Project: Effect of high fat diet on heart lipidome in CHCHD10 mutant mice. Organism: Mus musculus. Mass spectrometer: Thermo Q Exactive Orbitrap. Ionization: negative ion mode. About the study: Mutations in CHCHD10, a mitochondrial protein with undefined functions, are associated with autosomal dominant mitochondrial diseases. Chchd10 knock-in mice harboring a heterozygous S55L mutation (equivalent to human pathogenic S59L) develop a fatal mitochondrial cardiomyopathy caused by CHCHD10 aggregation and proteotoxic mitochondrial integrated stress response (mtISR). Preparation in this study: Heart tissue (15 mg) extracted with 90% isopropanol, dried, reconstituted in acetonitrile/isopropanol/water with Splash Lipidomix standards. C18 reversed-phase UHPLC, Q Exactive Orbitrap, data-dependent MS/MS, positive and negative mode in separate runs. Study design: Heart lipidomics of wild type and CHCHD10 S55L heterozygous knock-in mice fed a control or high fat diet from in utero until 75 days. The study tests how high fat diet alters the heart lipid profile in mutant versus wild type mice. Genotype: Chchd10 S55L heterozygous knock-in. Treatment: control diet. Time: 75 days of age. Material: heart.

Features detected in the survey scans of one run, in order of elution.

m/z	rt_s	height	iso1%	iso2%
716.561	1271	8.8e4	54	-
918.655	1271	6.1e4	-	-
995.663	1271	5.4e4	-	-
850.665	1272	1.7e5	55	16
823.646	1272	5.9e4	-	-
891.644	1272	5.8e4	68	-
969.652	1272	5.3e4	-	-
693.580	1273	2.5e5	-	-
877.706	1273	2.5e5	60	16
901.664	1273	2.0e5	52	-
856.622	1273	9.9e4	51	-
964.635	1273	7.6e4	74	-
726.582	1275	1.0e5	63	-
1032.618	1275	5.3e4	87	-
896.644	1276	4.9e5	70	22
998.642	1276	2.0e5	46	-
947.645	1276	1.3e5	50	20
1015.631	1276	6.3e4	49	-
988.613	1276	5.2e4	-	-
930.654	1277	4.4e5	59	15
981.653	1277	4.3e5	61	20
785.650	1277	3.5e5	47	15
920.627	1277	1.2e5	43	30
782.653	1277	8.7e4	61	-
1066.628	1277	7.1e4	46	-
990.604	1277	6.1e4	69	-
959.659	1277	5.5e4	64	-
903.636	1278	2.2e5	51	41
929.637	1278	1.5e5	-	-
1049.640	1278	1.3e5	58	-
975.634	1278	9.1e4	65	-
986.756	1278	9.0e4	50	-
1043.624	1278	5.6e4	64	-
782.608	1279	3.5e5	55	-
717.601	1279	1.4e5	37	-
632.887	1279	1.2e5	-	-
971.622	1279	1.0e5	-	-
726.628	1279	7.8e4	45	-
997.628	1279	6.9e4	-	-
706.529	1279	6.7e4	-	-
700.611	1279	6.5e4	51	-
744.590	1279	6.0e4	51	-
604.890	1279	5.6e4	-	-
473.283	1280	9.4e4	33	-
893.668	1282	4.1e5	64	24
265.148	1282	1.4e5	-	-
769.354	1282	1.1e5	-	-
874.598	1282	1.0e5	48	-
636.880	1282	9.5e4	33	-
768.399	1282	6.4e4	-	-
610.542	1282	6.2e4	48	-
769.397	1282	6.0e4	-	-
770.399	1282	5.8e4	-	-
820.646	1283	4.6e5	46	12
602.892	1283	1.5e5	41	-
900.675	1283	1.5e5	-	-
627.533	1283	9.2e4	-	-
771.398	1283	9.1e4	35	37
962.691	1283	8.4e4	65	-
682.531	1283	8.3e4	-	-
601.896	1283	8.2e4	-	-
754.358	1283	8.2e4	42	80
656.514	1283	7.3e4	64	-
600.897	1283	7.1e4	-	-
683.531	1283	6.6e4	-	-
795.414	1283	6.0e4	80	92
716.597	1283	6.0e4	-	-
298.157	1283	5.4e4	-	-
635.883	1284	1.4e5	-	-
780.374	1284	8.0e4	59	-
271.055	1284	7.1e4	-	-
713.606	1284	5.8e4	-	-
782.371	1285	9.9e4	37	32
235.926	1285	7.3e4	-	-
643.566	1285	6.6e4	-	-
410.162	1285	6.0e4	-	-
888.632	1285	5.4e4	-	-
687.590	1286	6.1e4	53	-
1217.798	1288	3.0e5	-	-
633.886	1288	1.4e5	-	-
848.617	1288	6.8e4	-	-
828.576	1288	5.5e4	-	-
1139.753	1289	1.6e5	66	21
249.978	1289	1.2e5	-	-
808.623	1290	3.6e5	51	18
1213.765	1290	3.1e5	58	-
1466.973	1290	1.9e5	-	-
717.433	1290	1.6e5	52	77
1035.731	1290	1.3e5	51	-
1086.729	1290	1.2e5	56	-
753.409	1290	1.1e5	52	-
790.634	1290	9.8e4	67	-
972.736	1290	7.7e4	45	-
727.461	1290	7.1e4	-	-
644.596	1291	3.6e5	51	-
786.603	1291	2.0e5	50	-
804.582	1291	2.0e5	73	-
779.652	1291	1.9e5	47	-
836.617	1291	1.7e5	51	-
918.760	1291	1.2e5	49	-
1222.118	1291	1.0e5	-	-
789.522	1291	8.4e4	-	-
886.752	1291	8.3e4	-	-
956.776	1291	7.8e4	-	-
771.460	1291	7.6e4	-	-
932.774	1291	7.6e4	88	-
1224.119	1291	7.4e4	-	-
769.462	1291	7.2e4	-	-
638.147	1291	6.5e4	-	-
805.478	1291	5.8e4	-	-
757.625	1291	5.6e4	-	-
737.490	1292	1.9e5	58	-
760.587	1292	1.4e5	59	-
904.745	1292	1.3e5	62	-
733.496	1292	7.4e4	-	-
1281.753	1292	6.3e4	-	-
768.449	1292	6.2e4	-	-
752.551	1293	2.9e5	63	17
755.407	1293	1.2e5	-	-
1101.734	1293	7.8e4	-	-
1350.166	1293	6.7e4	72	-
1467.982	1293	5.9e4	-	-
970.792	1293	5.3e4	-	-
824.580	1295	2.0e5	53	-
956.659	1295	1.2e5	42	-
879.646	1295	1.1e5	-	-
841.571	1295	1.1e5	64	-
830.675	1295	1.1e5	-	-
396.146	1295	9.0e4	-	-
815.554	1295	8.1e4	25	-
892.566	1295	6.3e4	-	-
958.790	1295	6.3e4	-	-
670.600	1295	6.0e4	-	-
754.481	1295	6.0e4	-	-
845.611	1295	5.8e4	-	-
862.656	1296	6.4e5	-	-
885.707	1296	2.7e5	59	21
622.578	1296	1.3e5	-	-
743.448	1296	1.1e5	59	75
930.760	1296	8.9e4	58	-
944.774	1296	6.5e4	-	-
779.425	1296	5.8e4	-	-
618.581	1297	5.8e5	48	11
938.686	1297	2.4e5	65	-
779.570	1297	1.4e5	-	-
798.564	1297	1.3e5	41	-
623.576	1297	1.3e5	-	-
763.507	1297	1.2e5	48	-
905.660	1297	1.1e5	48	-
720.371	1297	9.0e4	-	-
778.612	1297	7.1e4	37	-
874.700	1298	3.2e5	60	-
848.695	1298	2.2e5	18	-
872.640	1299	6.3e5	56	42
1007.733	1299	2.4e5	66	28
1218.802	1299	2.2e5	50	-
910.662	1299	1.8e5	-	-
805.670	1299	1.4e5	76	-
784.623	1299	9.6e4	-	-
1029.648	1299	8.1e4	53	-
912.768	1299	7.2e4	-	-
753.479	1299	6.8e4	-	-
1007.625	1299	6.0e4	-	-
799.664	1300	6.2e5	46	19
917.651	1300	4.1e5	54	34
1012.657	1300	2.8e5	52	19
961.659	1300	2.4e5	-	-
943.653	1300	2.1e5	-	-
832.647	1300	1.8e5	58	49
934.640	1300	1.8e5	56	40
1063.656	1300	1.7e5	60	21
911.662	1300	1.7e5	56	-
989.651	1300	1.4e5	58	-
985.638	1300	1.3e5	54	-
1004.619	1300	1.1e5	-	-
686.577	1300	1.0e5	-	-
812.618	1300	9.4e4	64	-
1046.632	1300	9.4e4	-	-
860.782	1300	9.0e4	-	-
214.926	1300	8.4e4	-	-
1057.637	1300	8.1e4	50	-
973.674	1300	7.5e4	69	44
1068.759	1300	7.0e4	-	-
850.635	1300	5.7e4	-	-
907.622	1300	5.6e4	-	-
373.010	1300	5.6e4	-	-
995.667	1302	5.7e5	61	19
749.589	1302	3.0e5	56	-
1000.770	1302	1.6e5	59	-
1011.640	1302	9.5e4	-	-
1083.764	1302	6.0e4	-	-
1125.864	1302	5.7e4	-	-
960.643	1302	5.5e4	-	-
758.609	1303	6.0e5	54	17
1147.781	1303	1.1e5	62	-
1080.643	1303	9.4e4	39	-
1072.760	1303	7.7e4	67	-
826.595	1303	6.7e4	-	-
1028.629	1303	5.3e4	-	-
962.663	1304	1.2e5	-	-
